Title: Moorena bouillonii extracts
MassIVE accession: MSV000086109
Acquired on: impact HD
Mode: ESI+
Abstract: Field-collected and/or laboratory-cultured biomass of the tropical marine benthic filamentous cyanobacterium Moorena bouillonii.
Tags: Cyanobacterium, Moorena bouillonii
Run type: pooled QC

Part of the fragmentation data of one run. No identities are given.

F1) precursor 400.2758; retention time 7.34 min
100.0824		0.05
123.0156		0.10
181.0633		0.06
400.2756		1.00

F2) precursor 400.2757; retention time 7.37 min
197.0586		0.07
400.2739		1.00

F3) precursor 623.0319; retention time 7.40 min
125.9659		0.04
269.9243		0.04
287.9361		0.04
289.9314		0.06
290.9142		0.05
291.9281		0.05
311.9374		0.04
329.9478		0.04
331.9450		0.11
351.9508		0.07
353.9482		0.05
373.9565		0.06
393.9641		0.22
395.9595		0.04
413.9709		0.12
415.9675		0.12
455.9820		0.19
457.9789		0.07
475.9899		0.21
477.9856		0.38
478.9866		0.04
540.0042		0.91
541.0064		0.10
558.0156		0.31
623.0314		1.00

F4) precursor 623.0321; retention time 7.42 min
287.9352		0.04
289.9302		0.05
290.9169		0.04
331.9444		0.10
351.9511		0.06
353.9467		0.04
393.9648		0.19
413.9717		0.12
415.9672		0.12
455.9824		0.15
457.9796		0.05
475.9887		0.17
477.9858		0.33
540.0043		0.84
541.0077		0.10
558.0157		0.28
623.0314		1.00

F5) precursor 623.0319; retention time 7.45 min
269.9250		0.04
287.9360		0.04
289.9323		0.06
290.9166		0.05
311.9360		0.04
331.9445		0.11
333.9401		0.04
351.9517		0.08
353.9464		0.04
393.9634		0.21
413.9698		0.15
415.9670		0.15
455.9828		0.19
457.9773		0.06
475.9909		0.21
477.9858		0.35
540.0042		0.91
541.0063		0.10
558.0146		0.30
623.0324		1.00

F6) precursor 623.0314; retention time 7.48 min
125.9665		0.04
269.9245		0.05
287.9348		0.05
289.9312		0.07
290.9147		0.04
311.9366		0.04
331.9435		0.11
351.9520		0.10
353.9462		0.05
393.9645		0.24
395.9595		0.04
413.9702		0.12
415.9674		0.14
455.9854		0.19
457.9784		0.06
475.9903		0.22
477.9856		0.39
540.0038		1.00
541.0078		0.11
558.0157		0.32
623.0324		0.98

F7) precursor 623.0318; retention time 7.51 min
269.9233		0.05
287.9352		0.05
289.9307		0.06
329.9500		0.04
331.9449		0.10
351.9517		0.08
353.9474		0.05
373.9547		0.04
393.9630		0.22
395.9608		0.04
413.9697		0.13
415.9669		0.14
455.9827		0.20
457.9826		0.05
475.9882		0.20
477.9854		0.34
478.9838		0.05
540.0036		0.94
541.0067		0.11
558.0145		0.29
623.0323		1.00

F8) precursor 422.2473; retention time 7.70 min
100.0825		0.09
114.1005		1.00
115.1026		0.08
121.0377		0.07
160.1106		0.07
169.0269		0.05
179.0456		0.07
191.0497		0.06
193.0614		0.07
209.0624		0.08
221.1012		0.06
253.0864		0.04
261.1252		0.05
265.0913		0.04
277.1273		0.05
363.1724		0.05
365.2134		0.05
419.2840		0.05
422.2490		0.28

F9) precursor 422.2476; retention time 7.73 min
100.0823		0.08
114.1000		1.00
115.1025		0.14
160.1109		0.07
179.0485		0.04
181.0640		0.05
219.0820		0.04
221.1011		0.08
233.1001		0.04
237.0992		0.08
253.0915		0.05
275.1091		0.05
335.2090		0.05
363.1695		0.05
365.1847		0.04
419.2625		0.05
422.2475		0.26

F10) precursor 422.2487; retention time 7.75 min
100.0839		0.05
105.0395		0.05
114.1000		1.00
115.1044		0.10
160.1100		0.05
177.0705		0.04
179.0461		0.07
195.0792		0.05
207.0823		0.06
233.0975		0.05
237.0912		0.05
251.1127		0.04
321.1287		0.04
333.1531		0.04
363.1260		0.04
419.2729		0.04
420.2349		0.04
422.2489		0.32

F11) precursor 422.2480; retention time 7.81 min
100.0841		0.17
114.1001		1.00
123.0146		0.13
131.0240		0.04
166.1009		0.04
181.0667		0.04
191.0457		0.04
193.0651		0.04
195.0798		0.05
197.0625		0.04
209.0633		0.07
223.0735		0.05
237.0941		0.06
239.0725		0.04
279.1081		0.04
295.1339		0.04
321.1541		0.04
420.2619		0.05
420.3090		0.05
422.2479		0.19

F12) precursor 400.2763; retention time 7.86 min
193.0611		0.04
197.0591		0.04
251.1158		0.03
400.2754		1.00

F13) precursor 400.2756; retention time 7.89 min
197.0602		0.05
400.2766		1.00

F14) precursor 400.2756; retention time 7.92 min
123.0161		0.08
206.0904		0.05
343.2114		0.05
398.2620		0.07
400.2752		1.00

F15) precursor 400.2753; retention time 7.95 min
123.0176		0.06
331.1752		0.04
400.2746		1.00

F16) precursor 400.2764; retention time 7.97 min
193.0633		0.05
400.2758		1.00

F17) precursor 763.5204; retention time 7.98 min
97.0449		0.05
101.0422		1.00
102.0440		0.07
105.0394		0.07
123.0150		0.05
641.6240		0.08
642.6285		0.05
760.7021		0.53
761.7020		0.34

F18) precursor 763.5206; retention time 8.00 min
101.0420		1.00
102.0433		0.06
137.0332		0.04
237.0994		0.04
240.0875		0.03
281.0846		0.05
641.6230		0.09
642.6500		0.05
643.6273		0.04
760.6993		0.33
761.7012		0.23

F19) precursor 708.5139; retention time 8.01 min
123.0161		0.05
439.1956		0.14
440.2020		0.07
441.2010		0.04
495.2617		1.00
496.2633		0.22
497.2688		0.11
551.3268		0.94
552.3263		0.36
553.3376		0.08
607.3920		0.76
608.3936		0.44
609.3928		0.14
663.4543		0.71
664.4588		0.38
665.4617		0.10
688.4839		0.04
705.3449		0.05
705.5337		0.04
705.6285		0.04
705.6998		0.07
706.7194		0.12

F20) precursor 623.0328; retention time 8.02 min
245.9240		0.04
248.9659		0.04
289.9325		0.06
290.9128		0.04
291.9249		0.04
329.9485		0.04
331.9429		0.10
351.9509		0.08
353.9477		0.05
373.9565		0.04
393.9660		0.26
395.9584		0.05
413.9721		0.15
415.9669		0.12
455.9819		0.15
457.9802		0.08
475.9882		0.21
477.9873		0.34
540.0043		0.91
541.0068		0.09
558.0157		0.24
623.0319		1.00

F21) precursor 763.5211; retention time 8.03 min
101.0415		1.00
102.0449		0.11
226.9384		0.03
641.6263		0.07
759.7513		0.03
760.3719		0.03
760.7034		0.20
760.7993		0.02
761.7029		0.15

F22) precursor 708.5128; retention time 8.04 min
193.0596		0.04
237.0923		0.04
439.2016		0.11
440.2039		0.07
495.2628		0.98
496.2696		0.26
497.2710		0.05
551.3256		1.00
552.3306		0.45
553.3375		0.08
607.3913		0.96
608.3948		0.50
609.3904		0.12
663.4564		0.79
664.4565		0.38
665.4616		0.10
706.7198		0.07

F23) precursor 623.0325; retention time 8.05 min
125.9652		0.06
245.9228		0.05
269.9222		0.05
289.9296		0.09
311.9376		0.05
329.9481		0.04
331.9440		0.11
333.9406		0.04
351.9516		0.11
353.9463		0.05
373.9604		0.05
393.9631		0.22
395.9579		0.04
413.9722		0.15
415.9680		0.13
455.9840		0.15
457.9784		0.06
475.9901		0.29
477.9836		0.36
478.9872		0.04
540.0029		1.00
541.0106		0.12
558.0151		0.31
623.0316		0.99

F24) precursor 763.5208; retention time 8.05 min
101.0420		1.00
197.0590		0.04
641.6292		0.04
642.6298		0.02
760.6982		0.21
761.7061		0.14

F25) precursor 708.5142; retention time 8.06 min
237.0982		0.04
311.2862		0.04
439.1975		0.20
440.2018		0.08
495.2637		0.86
496.2661		0.30
497.2697		0.07
551.3265		0.77
552.3308		0.37
553.3354		0.09
607.3900		1.00
608.3973		0.38
609.3994		0.11
663.4567		0.55
664.4554		0.27
665.4567		0.06
687.4851		0.04
705.3661		0.04
705.6989		0.10
706.7178		0.09

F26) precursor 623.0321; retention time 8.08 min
245.9201		0.04
269.9225		0.05
287.9364		0.04
289.9312		0.08
291.9262		0.04
309.9445		0.04
329.9482		0.04
331.9454		0.12
333.9368		0.04
351.9533		0.08
373.9564		0.04
393.9629		0.20
413.9683		0.12
415.9660		0.14
455.9810		0.15
457.9792		0.08
475.9900		0.20
477.9864		0.33
540.0047		1.00
541.0049		0.09
558.0151		0.34
559.0192		0.04
623.0314		0.88

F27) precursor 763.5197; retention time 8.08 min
101.0420		1.00
102.0411		0.04
123.0159		0.07
177.0686		0.03
193.0632		0.04
641.6290		0.04
642.6252		0.04
760.6968		0.34
761.7011		0.17

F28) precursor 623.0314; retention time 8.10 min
269.9217		0.05
287.9373		0.05
289.9280		0.06
290.9133		0.04
329.9493		0.05
331.9449		0.10
333.9399		0.05
349.9542		0.05
351.9527		0.07
352.9366		0.04
353.9436		0.05
373.9564		0.04
393.9624		0.23
395.9607		0.04
413.9715		0.14
415.9668		0.15
435.9754		0.04
455.9830		0.20
457.9816		0.06
475.9902		0.20
477.9844		0.36
540.0036		0.90
541.0057		0.10
558.0139		0.35
623.0321		1.00

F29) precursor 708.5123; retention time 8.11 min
123.0166		0.09
137.0316		0.08
181.0633		0.07
197.0571		0.06
237.0946		0.06
265.1240		0.05
295.1392		0.07
385.1845		0.05
409.2178		0.07
439.1971		0.14
495.2634		0.66
496.2646		0.11
551.3263		1.00
552.3293		0.50
553.3384		0.07
607.3912		0.68
608.3936		0.34
609.3903		0.08
663.4548		0.57
664.2231		0.07
664.4586		0.19
665.4612		0.07
705.7144		0.19
706.3829		0.06
706.6927		0.06
706.7267		0.07

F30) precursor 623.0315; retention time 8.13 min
125.9659		0.05
269.9222		0.06
289.9333		0.06
290.9167		0.05
291.9262		0.05
309.9397		0.05
311.9375		0.06
329.9482		0.06
331.9425		0.13
349.9566		0.04
351.9503		0.11
352.9362		0.05
353.9476		0.07
373.9545		0.05
393.9631		0.20
395.9582		0.06
413.9703		0.12
415.9670		0.16
455.9836		0.22
457.9795		0.07
475.9910		0.22
477.9858		0.35
540.0036		0.98
541.0082		0.12
558.0154		0.36
623.0304		1.00

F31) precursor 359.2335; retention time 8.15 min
222.9591		0.05
357.1180		0.06
359.2307		1.00

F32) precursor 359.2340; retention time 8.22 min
100.0835		0.05
357.1868		0.05
359.2304		1.00

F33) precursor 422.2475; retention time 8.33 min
100.0819		0.04
114.1007		1.00
115.1030		0.05
146.9582		0.05
163.0505		0.04
179.0477		0.04
181.0655		0.05
193.0624		0.06
205.0648		0.04
221.0619		0.04
237.0929		0.06
238.0974		0.04
293.1233		0.04
363.1660		0.05
365.1897		0.06
367.2059		0.04
419.2703		0.05
420.2808		0.07
422.2471		0.19

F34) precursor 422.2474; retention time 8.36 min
85.0580		0.06
100.0834		0.07
105.0414		0.05
114.1002		1.00
115.1030		0.09
146.9602		0.06
160.1113		0.14
177.0692		0.06
179.0476		0.08
184.1112		0.05
193.0661		0.06
237.0915		0.12
307.1403		0.06
338.2923		0.05
419.2779		0.10
420.2770		0.07
422.2455		0.29

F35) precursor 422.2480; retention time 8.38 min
100.0833		0.06
114.1000		1.00
115.1042		0.25
121.0375		0.07
123.0159		0.09
160.1097		0.10
179.0540		0.08
193.0650		0.11
205.0656		0.05
221.1055		0.08
223.0781		0.06
237.0905		0.06
254.1286		0.06
279.1435		0.05
307.1389		0.08
349.1618		0.06
361.1892		0.06
365.1891		0.06
420.2742		0.09
422.2437		0.29

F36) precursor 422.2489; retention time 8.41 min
105.0397		0.06
114.1002		1.00
115.1019		0.09
124.0604		0.07
160.1096		0.07
197.0617		0.06
205.0648		0.07
223.0791		0.06
249.0919		0.07
251.1091		0.08
305.1965		0.05
321.1293		0.05
338.2985		0.09
349.1493		0.05
378.2947		0.06
419.2708		0.08
422.2428		0.21

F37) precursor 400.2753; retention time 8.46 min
123.0163		0.07
183.0415		0.03
195.0784		0.04
209.0588		0.05
255.1057		0.04
267.1061		0.04
400.2758		1.00

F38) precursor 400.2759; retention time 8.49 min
137.0334		0.06
183.0423		0.04
400.2759		1.00

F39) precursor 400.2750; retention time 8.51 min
123.0150		0.06
183.0453		0.05
197.0571		0.06
400.2747		1.00

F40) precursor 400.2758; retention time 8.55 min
123.0148		0.07
179.0468		0.04
400.2756		1.00
